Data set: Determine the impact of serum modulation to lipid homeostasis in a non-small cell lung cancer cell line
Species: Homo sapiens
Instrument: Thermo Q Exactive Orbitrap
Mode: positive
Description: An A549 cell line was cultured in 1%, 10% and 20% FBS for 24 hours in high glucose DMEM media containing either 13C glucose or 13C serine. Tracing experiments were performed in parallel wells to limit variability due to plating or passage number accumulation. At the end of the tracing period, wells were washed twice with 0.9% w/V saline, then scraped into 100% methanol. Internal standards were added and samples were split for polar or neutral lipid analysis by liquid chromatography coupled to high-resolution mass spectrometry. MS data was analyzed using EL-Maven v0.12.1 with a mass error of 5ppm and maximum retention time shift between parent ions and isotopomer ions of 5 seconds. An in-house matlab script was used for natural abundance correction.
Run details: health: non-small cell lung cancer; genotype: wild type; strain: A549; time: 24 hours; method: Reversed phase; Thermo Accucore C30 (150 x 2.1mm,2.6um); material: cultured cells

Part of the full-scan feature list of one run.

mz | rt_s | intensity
815.597 | 1043 | 7.3e6
717.618 | 1043 | 5.1e6
819.610 | 1043 | 4.5e6
814.594 | 1043 | 4.5e6
721.631 | 1043 | 2.3e6
731.574 | 1043 | 2.0e6
770.567 | 1043 | 2.0e6
741.529 | 1043 | 1.4e6
806.567 | 1043 | 3.2e7
813.590 | 1043 | 5.2e6
729.568 | 1043 | 1.7e6
835.593 | 1046 | 1.9e7
834.589 | 1046 | 3.9e6
712.556 | 1047 | 2.9e7
727.606 | 1047 | 4.8e6
706.537 | 1047 | 7.5e7
709.547 | 1047 | 5.6e7
715.566 | 1047 | 3.8e7
713.560 | 1047 | 3.5e7
714.563 | 1047 | 3.0e7
719.579 | 1047 | 2.5e7
723.592 | 1047 | 1.4e7
858.598 | 1047 | 2.2e6
832.583 | 1048 | 2.1e7
728.518 | 1048 | 2.7e6
731.527 | 1048 | 1.8e6
757.572 | 1049 | 1.3e6
861.608 | 1049 | 1.1e6
764.555 | 1049 | 5.3e6
543.546 | 1051 | 7.2e6
525.536 | 1051 | 5.3e6
757.543 | 1053 | 6.6e6
754.533 | 1053 | 6.6e6
738.644 | 1053 | 5.8e6
753.621 | 1053 | 4.1e6
763.564 | 1053 | 2.0e6
790.572 | 1053 | 1.9e6
765.570 | 1053 | 1.1e6
735.562 | 1053 | 2.2e8
741.582 | 1053 | 7.6e7
739.575 | 1053 | 6.7e7
745.595 | 1053 | 4.2e7
749.608 | 1053 | 1.0e7
732.553 | 1054 | 2.1e8
767.529 | 1054 | 3.4e6
764.520 | 1054 | 1.7e6
761.577 | 1057 | 1.6e8
782.567 | 1057 | 1.4e8
785.577 | 1057 | 9.8e7
791.597 | 1057 | 3.0e7
789.590 | 1057 | 2.5e7
790.593 | 1057 | 2.2e7
788.587 | 1057 | 2.1e7
795.610 | 1057 | 1.6e7
729.590 | 1057 | 5.1e6
1074.303 | 1057 | 1.3e6
793.545 | 1057 | 3.5e6
804.549 | 1058 | 4.0e6
1072.304 | 1058 | 1.8e6
807.557 | 1059 | 2.2e6
815.605 | 1060 | 5.5e6
791.305 | 1060 | 2.2e6
769.583 | 1060 | 2.0e6
774.279 | 1060 | 1.2e6
811.592 | 1061 | 8.4e7
817.612 | 1061 | 6.0e6
821.626 | 1061 | 4.0e6
833.572 | 1061 | 1.7e6
722.511 | 1061 | 1.7e7
731.542 | 1061 | 1.2e6
808.583 | 1062 | 1.2e8
725.521 | 1062 | 7.9e6
766.573 | 1062 | 4.4e6
816.609 | 1062 | 3.8e6
830.564 | 1062 | 3.0e6
837.609 | 1063 | 1.3e7
834.599 | 1064 | 1.3e7
748.525 | 1064 | 4.1e6
690.505 | 1064 | 2.6e6
693.515 | 1064 | 1.9e6
751.536 | 1064 | 2.2e6
780.550 | 1065 | 3.4e6
758.568 | 1066 | 1.3e8
762.580 | 1066 | 7.4e7
767.597 | 1066 | 2.7e7
765.590 | 1066 | 2.3e7
771.610 | 1066 | 1.4e7
773.617 | 1066 | 5.8e6
775.624 | 1066 | 1.9e6
792.586 | 1066 | 1.6e6
719.531 | 1067 | 7.5e6
716.521 | 1068 | 6.2e6
705.589 | 1068 | 7.4e7
610.183 | 1068 | 3.3e7
740.521 | 1068 | 1.7e7
743.531 | 1068 | 1.4e7
772.613 | 1068 | 5.1e6
713.616 | 1068 | 3.9e6
747.545 | 1068 | 2.7e6
751.558 | 1068 | 2.5e6
717.629 | 1068 | 1.9e6
774.620 | 1068 | 1.9e6
709.603 | 1069 | 4.3e6
907.599 | 1070 | 1.9e6
904.589 | 1070 | 1.6e6
772.577 | 1070 | 1.6e6
787.593 | 1072 | 7.0e7
784.583 | 1072 | 6.4e7
766.537 | 1072 | 3.8e7
769.547 | 1072 | 3.2e7
625.517 | 1072 | 1.6e6
791.527 | 1072 | 1.6e6
628.527 | 1072 | 1.3e6
788.518 | 1073 | 1.8e6
790.573 | 1073 | 5.6e6
816.588 | 1076 | 2.1e6
847.642 | 1076 | 1.9e6
797.587 | 1076 | 1.3e6
839.616 | 1077 | 7.5e6
717.590 | 1077 | 5.7e6
723.563 | 1077 | 1.5e7
728.580 | 1077 | 3.5e6
843.629 | 1077 | 2.5e6
783.559 | 1077 | 1.1e6
720.553 | 1078 | 2.2e7
727.576 | 1078 | 4.1e6
842.625 | 1078 | 1.5e6
742.538 | 1078 | 5.6e6
729.583 | 1078 | 4.4e6
726.573 | 1078 | 3.4e6
733.595 | 1078 | 2.0e6
795.562 | 1078 | 1.4e6
745.548 | 1079 | 8.1e6
836.605 | 1079 | 3.5e6
789.599 | 1081 | 1.4e7
660.307 | 1081 | 1.1e7
677.333 | 1081 | 7.3e6
690.542 | 1081 | 6.5e6
863.625 | 1081 | 4.0e6
1336.633 | 1081 | 3.6e6
338.341 | 1081 | 2.7e6
860.615 | 1081 | 2.5e6
799.633 | 1081 | 1.7e6
1319.605 | 1081 | 1.6e6
749.579 | 1081 | 6.7e7
747.572 | 1081 | 3.3e7
753.592 | 1081 | 8.8e6
795.620 | 1081 | 6.9e6
792.609 | 1081 | 5.8e6
369.351 | 1082 | 2.0e6
746.569 | 1083 | 7.3e7
748.528 | 1083 | 1.6e7
748.575 | 1083 | 1.3e7
751.538 | 1083 | 8.4e6
793.613 | 1083 | 7.2e6
754.595 | 1083 | 7.0e6
797.626 | 1083 | 4.1e6
770.508 | 1083 | 1.7e6
755.598 | 1083 | 1.1e7
759.611 | 1083 | 5.0e6
810.599 | 1085 | 3.0e7
751.599 | 1085 | 2.1e7
818.603 | 1085 | 3.0e6
1146.324 | 1085 | 2.0e6
718.563 | 1085 | 1.4e6
772.584 | 1086 | 3.0e7
716.558 | 1086 | 1.4e7
774.542 | 1086 | 4.3e6
777.552 | 1086 | 2.7e6
775.594 | 1086 | 4.4e7
766.573 | 1087 | 4.5e7
327.077 | 1087 | 1.4e6
663.453 | 1088 | 1.2e8
680.479 | 1088 | 9.9e7
1342.925 | 1088 | 1.1e7
708.511 | 1088 | 9.2e6
607.390 | 1088 | 5.2e6
551.328 | 1088 | 1.4e6
764.573 | 1088 | 1.4e6
723.510 | 1089 | 2.9e6
792.589 | 1089 | 2.1e7
796.584 | 1089 | 6.1e6
685.434 | 1089 | 4.7e6
799.594 | 1089 | 4.3e6
822.599 | 1089 | 2.6e6
825.609 | 1089 | 1.6e6
788.557 | 1089 | 1.5e6
835.621 | 1089 | 1.2e6
788.519 | 1090 | 1.1e6
766.539 | 1091 | 2.6e7
769.548 | 1091 | 1.1e7
704.522 | 1091 | 1.6e6
707.531 | 1091 | 1.2e6
696.572 | 1091 | 1.2e6
709.553 | 1091 | 4.6e6
695.568 | 1091 | 1.5e6
772.566 | 1091 | 1.2e6
692.558 | 1092 | 7.6e6
717.562 | 1092 | 5.9e6
730.537 | 1092 | 2.2e6
674.511 | 1094 | 3.3e6
819.629 | 1095 | 4.0e6
754.537 | 1095 | 3.6e6
757.547 | 1095 | 2.4e6
586.517 | 1095 | 1.3e6
727.537 | 1096 | 6.0e7
733.556 | 1096 | 1.1e7
583.507 | 1096 | 2.7e6
749.518 | 1096 | 2.4e6
823.643 | 1096 | 2.3e6
724.527 | 1097 | 1.3e8
813.609 | 1097 | 2.3e7
731.550 | 1097 | 9.1e6
746.509 | 1097 | 5.4e6
801.609 | 1097 | 3.6e6
747.598 | 1097 | 1.4e6
742.574 | 1098 | 1.0e7
744.589 | 1098 | 6.4e6
750.542 | 1098 | 3.8e7
768.589 | 1099 | 4.2e7
794.604 | 1099 | 3.5e7
753.552 | 1099 | 2.3e7
771.599 | 1099 | 1.6e7
839.624 | 1099 | 1.2e7
836.614 | 1099 | 9.7e6
798.599 | 1099 | 3.0e6
777.618 | 1099 | 2.7e6
785.604 | 1099 | 1.9e6
772.524 | 1099 | 1.6e6
802.612 | 1099 | 1.6e6
781.632 | 1099 | 1.6e6
596.565 | 1099 | 1.1e6
775.611 | 1099 | 1.8e6
797.613 | 1100 | 7.8e6
718.574 | 1101 | 2.6e7
834.599 | 1101 | 2.1e7
837.613 | 1101 | 6.4e6
721.584 | 1101 | 5.1e6
780.588 | 1101 | 1.4e6
820.617 | 1101 | 1.3e6
684.202 | 1102 | 4.5e7
759.654 | 1102 | 1.7e6
734.569 | 1102 | 7.6e7
737.579 | 1102 | 6.6e7
743.599 | 1102 | 4.2e7
741.592 | 1102 | 3.2e7
742.595 | 1102 | 3.1e7
747.612 | 1102 | 3.0e7
740.589 | 1102 | 2.7e7
751.626 | 1102 | 1.4e7
755.640 | 1102 | 7.1e6
550.627 | 1102 | 3.1e6
731.605 | 1103 | 1.2e7
785.574 | 1104 | 6.3e6
791.595 | 1104 | 1.6e6
766.673 | 1105 | 1.5e6
538.518 | 1105 | 1.1e6
700.526 | 1105 | 3.1e6
769.613 | 1106 | 1.5e8
781.652 | 1106 | 3.8e6
805.636 | 1106 | 1.5e6
704.557 | 1106 | 1.5e6
760.585 | 1106 | 6.9e8
763.594 | 1106 | 5.5e8
767.606 | 1106 | 1.4e8
768.609 | 1106 | 1.1e8
773.626 | 1106 | 9.0e7
777.639 | 1106 | 1.5e7
803.629 | 1106 | 1.2e7
729.553 | 1106 | 2.7e6
785.665 | 1106 | 1.3e6
782.564 | 1107 | 7.7e6
571.577 | 1109 | 3.7e6
804.632 | 1109 | 5.7e6
783.568 | 1109 | 3.7e6
553.567 | 1109 | 2.2e6
811.589 | 1110 | 3.2e6
1221.342 | 1110 | 1.7e6
802.652 | 1110 | 1.4e6
1220.341 | 1110 | 1.3e6
789.608 | 1110 | 2.6e8
786.598 | 1110 | 2.3e8
797.635 | 1110 | 9.6e6
792.550 | 1110 | 3.5e6
795.560 | 1110 | 3.2e6
803.655 | 1112 | 1.3e6
793.621 | 1113 | 1.2e7
808.580 | 1113 | 5.0e6
738.543 | 1113 | 2.1e6
760.303 | 1113 | 3.0e7
777.326 | 1113 | 2.1e7
798.638 | 1113 | 4.6e6
820.356 | 1113 | 2.5e6
799.642 | 1114 | 6.5e6
832.580 | 1115 | 1.8e6
580.528 | 1115 | 1.2e6
810.599 | 1115 | 9.2e7
727.567 | 1115 | 4.7e6
862.630 | 1115 | 1.4e6
813.609 | 1116 | 3.9e7
718.537 | 1116 | 2.7e7
721.547 | 1116 | 1.9e7
819.628 | 1116 | 4.9e6
725.560 | 1116 | 3.8e6
823.642 | 1116 | 3.6e6
731.580 | 1116 | 3.0e6
706.573 | 1116 | 1.8e6
867.646 | 1116 | 1.4e6
818.628 | 1116 | 4.1e6
577.518 | 1116 | 1.8e6
740.520 | 1116 | 1.2e6
865.640 | 1117 | 1.3e6
750.543 | 1118 | 8.0e6
753.553 | 1118 | 4.2e6
769.543 | 1118 | 1.3e6
747.564 | 1118 | 5.7e7
744.554 | 1118 | 4.3e7
836.614 | 1118 | 1.6e7
726.542 | 1118 | 4.7e6
606.544 | 1118 | 3.0e6
603.534 | 1118 | 2.3e6
729.553 | 1118 | 1.7e6
766.535 | 1118 | 1.6e6
753.584 | 1118 | 1.5e6
815.622 | 1120 | 1.7e7
733.592 | 1120 | 2.0e6
774.315 | 1120 | 1.1e6
748.584 | 1120 | 4.5e6
776.579 | 1122 | 3.9e6
794.568 | 1122 | 2.5e6
781.596 | 1122 | 2.5e6
768.554 | 1123 | 1.6e8
771.563 | 1123 | 4.9e7
627.534 | 1123 | 7.3e6
732.589 | 1123 | 4.0e6
777.583 | 1123 | 4.0e6
630.544 | 1123 | 1.9e6
793.544 | 1123 | 1.6e6
790.535 | 1123 | 5.6e6
738.543 | 1123 | 4.4e6
741.553 | 1123 | 3.0e6
817.630 | 1124 | 7.0e6
816.626 | 1124 | 6.5e6
797.578 | 1124 | 1.9e6
829.646 | 1124 | 1.1e7
733.622 | 1127 | 2.4e6
575.540 | 1128 | 4.1e6
768.590 | 1129 | 1.7e6
537.535 | 1131 | 3.1e6
779.617 | 1131 | 3.6e6
818.605 | 1131 | 2.1e6
1294.362 | 1131 | 1.3e6
752.560 | 1132 | 3.2e6
755.570 | 1132 | 2.8e6
726.543 | 1133 | 4.0e6
751.596 | 1134 | 5.7e6
729.553 | 1134 | 1.5e6
532.439 | 1134 | 6.3e6
783.629 | 1134 | 3.0e6
515.412 | 1134 | 2.8e6
537.394 | 1134 | 1.3e6
757.616 | 1134 | 1.2e6
755.608 | 1134 | 1.2e6
781.623 | 1135 | 2.2e6
785.636 | 1136 | 3.0e6
784.633 | 1136 | 1.7e6
821.645 | 1136 | 1.7e6
796.582 | 1136 | 1.4e6
820.642 | 1136 | 1.3e6
777.610 | 1136 | 3.3e7
774.601 | 1136 | 3.0e7
803.626 | 1136 | 1.0e7
776.559 | 1136 | 5.6e6
782.627 | 1136 | 1.6e6
799.592 | 1136 | 1.4e6
779.628 | 1137 | 3.9e7
800.616 | 1137 | 1.0e7
721.584 | 1137 | 1.7e6
758.222 | 1138 | 4.4e7
722.588 | 1138 | 2.4e6
718.575 | 1138 | 1.9e7
838.631 | 1138 | 3.8e6
841.641 | 1138 | 3.5e6
724.594 | 1138 | 2.7e6
728.608 | 1138 | 1.8e6
840.638 | 1138 | 1.5e6
766.572 | 1139 | 2.0e6
744.591 | 1140 | 5.4e7
770.606 | 1140 | 1.6e7
737.585 | 1141 | 4.9e6
589.566 | 1141 | 1.1e6
773.615 | 1141 | 1.2e6
732.554 | 1142 | 3.8e6
735.564 | 1142 | 3.1e6
770.570 | 1142 | 3.5e6
773.580 | 1142 | 1.5e6
860.295 | 1143 | 7.8e6
877.322 | 1143 | 7.2e6
702.543 | 1143 | 2.9e7
705.553 | 1143 | 9.3e6
